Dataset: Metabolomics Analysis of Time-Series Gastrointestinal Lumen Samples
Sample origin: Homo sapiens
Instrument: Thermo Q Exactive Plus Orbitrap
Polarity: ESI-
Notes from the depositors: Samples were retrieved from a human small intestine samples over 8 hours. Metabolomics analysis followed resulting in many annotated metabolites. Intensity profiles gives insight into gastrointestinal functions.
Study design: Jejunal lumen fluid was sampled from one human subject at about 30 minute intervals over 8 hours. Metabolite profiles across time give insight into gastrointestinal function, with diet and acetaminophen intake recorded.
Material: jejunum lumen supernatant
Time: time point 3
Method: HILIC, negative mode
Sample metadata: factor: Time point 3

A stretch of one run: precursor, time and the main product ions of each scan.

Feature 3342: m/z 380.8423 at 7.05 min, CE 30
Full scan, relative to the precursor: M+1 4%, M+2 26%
#Product m/z|I(rel) [%]
68.1574|4
69.7168|3
76.4320|3
77.7729|3
78.5280|3
128.9578|100

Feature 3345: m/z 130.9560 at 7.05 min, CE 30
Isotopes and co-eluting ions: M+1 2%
#Product m/z|I(rel) [%]
56.1747|98
67.3286|81
78.6548|89
90.4754|87
102.4024|100

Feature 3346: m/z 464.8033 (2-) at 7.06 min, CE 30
#Product m/z|I(rel) [%]
74.0234|4
128.9579|100

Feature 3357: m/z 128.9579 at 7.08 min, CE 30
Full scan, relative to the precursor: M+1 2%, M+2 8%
#Product m/z|I(rel) [%]
55.6285|91
56.4733|75
65.8794|80
88.0200|100
103.2397|82

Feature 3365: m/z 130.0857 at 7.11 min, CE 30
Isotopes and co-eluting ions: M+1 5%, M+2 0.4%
#Product m/z|I(rel) [%]
56.6312|3
86.8739|3
87.6947|4
105.2776|4
130.0856|100

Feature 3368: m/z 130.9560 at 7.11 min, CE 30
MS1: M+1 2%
#Product m/z|I(rel) [%]
57.1983|81
57.4823|100
64.0303|80
76.3884|85
81.9387|78
95.6724|100
105.6507|85

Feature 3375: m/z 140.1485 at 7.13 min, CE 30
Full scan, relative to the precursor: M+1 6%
#Product m/z|I(rel) [%]
55.9534|7
61.4444|7
97.6105|7
111.7468|7
133.2753|7
140.1486|100

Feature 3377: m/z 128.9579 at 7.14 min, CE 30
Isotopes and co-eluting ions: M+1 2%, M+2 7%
#Product m/z|I(rel) [%]
67.6714|93
70.8517|99
75.2044|98
114.1704|100

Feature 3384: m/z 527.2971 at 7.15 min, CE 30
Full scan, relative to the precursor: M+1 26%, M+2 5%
#Product m/z|I(rel) [%]
71.0233|3
110.0708|14
137.0344|3
154.0607|100
163.0859|7
197.2036|11
223.1551|15
276.1713|9
336.2406|6
483.3091|6
527.2973|62

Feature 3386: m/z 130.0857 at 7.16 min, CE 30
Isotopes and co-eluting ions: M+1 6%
#Product m/z|I(rel) [%]
59.6024|5
90.4599|5
108.2246|6
113.2669|5
130.0856|100

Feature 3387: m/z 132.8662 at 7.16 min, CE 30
#Product m/z|I(rel) [%]
81.9746|2
82.0648|2
106.9291|2
131.0807|2
132.8662|100

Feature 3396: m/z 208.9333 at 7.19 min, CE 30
#Product m/z|I(rel) [%]
155.0068|40
161.4612|43
164.8349|48
169.3463|43
181.1317|43
201.6575|100

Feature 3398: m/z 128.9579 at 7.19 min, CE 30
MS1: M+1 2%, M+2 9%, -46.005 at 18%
#Product m/z|I(rel) [%]
50.1966|100
56.3518|81
61.0585|100
72.8184|93
76.3588|91
83.3456|99
94.1247|85
97.2058|83

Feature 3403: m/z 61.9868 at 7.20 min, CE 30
#Product m/z|I(rel) [%]
61.9868|100

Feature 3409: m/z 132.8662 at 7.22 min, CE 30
#Product m/z|I(rel) [%]
83.8510|2
84.1088|2
132.8663|100

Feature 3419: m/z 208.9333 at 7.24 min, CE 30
#Product m/z|I(rel) [%]
59.6804|89
62.3161|81
64.1897|73
67.7238|84
103.0168|90
122.3339|87
172.9561|100

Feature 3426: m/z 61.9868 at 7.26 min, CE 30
#Product m/z|I(rel) [%]
61.9868|100

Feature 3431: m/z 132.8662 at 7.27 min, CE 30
#Product m/z|I(rel) [%]
57.0248|2
59.9596|2
63.7208|2
132.8663|100

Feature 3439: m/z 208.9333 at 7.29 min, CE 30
#Product m/z|I(rel) [%]
76.4519|25
96.7986|23
172.9572|51
198.1279|39
198.1469|100

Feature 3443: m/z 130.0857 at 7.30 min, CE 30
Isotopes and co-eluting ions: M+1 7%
#Product m/z|I(rel) [%]
85.0235|10
120.3035|10
125.4349|9
130.0856|100

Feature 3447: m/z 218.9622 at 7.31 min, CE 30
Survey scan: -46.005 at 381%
#Product m/z|I(rel) [%]
110.9938|5
154.9457|91
172.9565|100

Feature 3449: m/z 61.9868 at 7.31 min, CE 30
#Product m/z|I(rel) [%]
61.9868|100

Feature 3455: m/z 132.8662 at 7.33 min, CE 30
#Product m/z|I(rel) [%]
57.3072|2
57.8174|2
59.8466|2
132.8663|100

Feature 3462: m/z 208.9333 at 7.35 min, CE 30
#Product m/z|I(rel) [%]
56.0573|40
81.0893|39
122.0004|41
154.9452|61
172.9559|100

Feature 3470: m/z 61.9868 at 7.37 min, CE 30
#Product m/z|I(rel) [%]
61.9868|100

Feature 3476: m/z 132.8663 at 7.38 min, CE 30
#Product m/z|I(rel) [%]
75.2364|2
75.6982|2
79.9378|2
84.5091|2
102.5468|2
118.3841|2
132.8662|100

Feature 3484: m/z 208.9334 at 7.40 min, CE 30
#Product m/z|I(rel) [%]
57.7638|59
63.3731|50
136.5968|56
154.9460|69
172.9561|100
201.6566|65

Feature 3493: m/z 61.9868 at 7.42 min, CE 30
#Product m/z|I(rel) [%]
61.9868|100

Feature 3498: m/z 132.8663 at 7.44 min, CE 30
#Product m/z|I(rel) [%]
52.9387|2
53.9467|2
61.6470|2
67.8391|2
69.1892|3
85.5822|2
132.8663|100

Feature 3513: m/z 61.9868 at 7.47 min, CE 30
#Product m/z|I(rel) [%]
61.9868|100

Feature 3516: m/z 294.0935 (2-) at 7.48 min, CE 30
#Product m/z|I(rel) [%]
56.4724|6
59.0123|6
71.0123|8
73.5649|5
85.0282|27
91.4646|6
113.0230|30
156.8771|7
191.0464|7
206.0766|14
377.4686|6
379.8806|6
413.1631|100
570.6407|6

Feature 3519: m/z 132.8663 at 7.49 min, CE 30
#Product m/z|I(rel) [%]
50.2869|2
132.8662|100

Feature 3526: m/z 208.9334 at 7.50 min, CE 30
#Product m/z|I(rel) [%]
116.0824|56
137.2372|55
154.9456|84
172.9568|100
198.3327|64
201.6420|85

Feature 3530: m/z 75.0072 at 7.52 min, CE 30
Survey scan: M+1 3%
#Product m/z|I(rel) [%]
50.6222|4
72.9831|3
75.0072|100

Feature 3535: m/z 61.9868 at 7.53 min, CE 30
#Product m/z|I(rel) [%]
61.9868|100

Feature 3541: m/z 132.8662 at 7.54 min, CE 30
#Product m/z|I(rel) [%]
61.5454|2
61.9837|2
71.5614|2
85.3890|2
104.0828|2
132.8662|100

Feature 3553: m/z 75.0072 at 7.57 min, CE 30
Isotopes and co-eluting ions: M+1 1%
#Product m/z|I(rel) [%]
59.5578|5
69.7838|6
75.0072|100

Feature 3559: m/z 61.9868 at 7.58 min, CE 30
#Product m/z|I(rel) [%]
61.9868|100

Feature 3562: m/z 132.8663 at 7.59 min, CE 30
#Product m/z|I(rel) [%]
81.5552|2
100.6318|3
103.1632|2
132.8662|100

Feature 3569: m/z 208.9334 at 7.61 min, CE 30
#Product m/z|I(rel) [%]
52.7064|75
56.0107|77
61.3799|78
64.0154|73
84.9619|70
106.7682|81
201.6538|100

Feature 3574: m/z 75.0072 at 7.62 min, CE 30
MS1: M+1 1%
#Product m/z|I(rel) [%]
54.3738|5
69.9429|5
75.0072|100

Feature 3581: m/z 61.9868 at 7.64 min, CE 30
#Product m/z|I(rel) [%]
61.9868|100

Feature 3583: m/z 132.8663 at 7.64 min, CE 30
#Product m/z|I(rel) [%]
56.4104|2
82.0654|2
103.2602|2
114.1870|2
132.8662|100

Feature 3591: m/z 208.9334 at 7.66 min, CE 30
#Product m/z|I(rel) [%]
60.9107|13
108.0439|100
165.0656|25
201.2560|27

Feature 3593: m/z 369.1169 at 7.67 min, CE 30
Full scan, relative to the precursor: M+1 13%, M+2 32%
#Product m/z|I(rel) [%]
99.0721|18
118.0945|19
130.0605|27
143.0449|100
206.1415|19
271.1043|85
301.1169|23
321.3656|20

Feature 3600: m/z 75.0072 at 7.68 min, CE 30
#Product m/z|I(rel) [%]
54.2142|4
56.6378|3
58.8257|4
59.4146|3
61.6859|4
61.8057|3
62.1625|4
62.8364|3
63.5200|3
66.4386|4
67.2314|4
69.6644|3
70.6267|4
75.0071|100

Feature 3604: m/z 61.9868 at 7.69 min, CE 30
#Product m/z|I(rel) [%]
61.9868|100

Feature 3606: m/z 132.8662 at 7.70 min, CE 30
#Product m/z|I(rel) [%]
50.1078|2
57.5477|3
64.0045|2
68.8709|2
72.0954|3
72.6841|3
132.8662|100

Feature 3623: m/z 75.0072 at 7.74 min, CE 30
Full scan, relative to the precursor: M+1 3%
#Product m/z|I(rel) [%]
67.3883|4
72.9915|6
75.0072|100

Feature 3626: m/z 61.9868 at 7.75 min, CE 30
#Product m/z|I(rel) [%]
61.9868|100

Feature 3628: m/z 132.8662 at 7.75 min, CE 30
#Product m/z|I(rel) [%]
73.5162|3
105.8463|3
116.3652|3
132.8662|100

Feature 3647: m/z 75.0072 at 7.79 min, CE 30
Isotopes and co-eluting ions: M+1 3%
#Product m/z|I(rel) [%]
54.6373|4
65.0379|4
75.0071|100

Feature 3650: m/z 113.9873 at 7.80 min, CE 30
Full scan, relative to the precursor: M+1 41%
#Product m/z|I(rel) [%]
62.6706|100
88.5988|89

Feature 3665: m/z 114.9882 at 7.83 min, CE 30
#Product m/z|I(rel) [%]
53.5133|80
57.9719|84
68.8051|80
99.4705|100

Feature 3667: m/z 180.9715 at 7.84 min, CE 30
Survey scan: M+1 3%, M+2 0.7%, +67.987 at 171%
#Product m/z|I(rel) [%]
59.0122|5
71.0122|4
89.0227|4
112.9840|100

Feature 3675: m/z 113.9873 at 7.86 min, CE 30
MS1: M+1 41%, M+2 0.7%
#Product m/z|I(rel) [%]
98.2957|100

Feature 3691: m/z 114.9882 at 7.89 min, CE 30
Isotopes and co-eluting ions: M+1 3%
#Product m/z|I(rel) [%]
52.3726|97
56.7708|99
58.8436|100
84.7829|92

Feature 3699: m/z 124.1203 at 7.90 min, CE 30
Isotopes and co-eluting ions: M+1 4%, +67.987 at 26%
#Product m/z|I(rel) [%]
55.2334|17
59.3844|18
79.9560|22
124.1208|100

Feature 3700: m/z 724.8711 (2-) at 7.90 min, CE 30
#Product m/z|I(rel) [%]
112.9840|100
180.9714|21
248.9592|56
316.9467|44
384.9339|18
452.9212|8

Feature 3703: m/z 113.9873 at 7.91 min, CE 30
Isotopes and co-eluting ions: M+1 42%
#Product m/z|I(rel) [%]
59.4101|84
62.6860|84
81.2517|85
86.2001|100
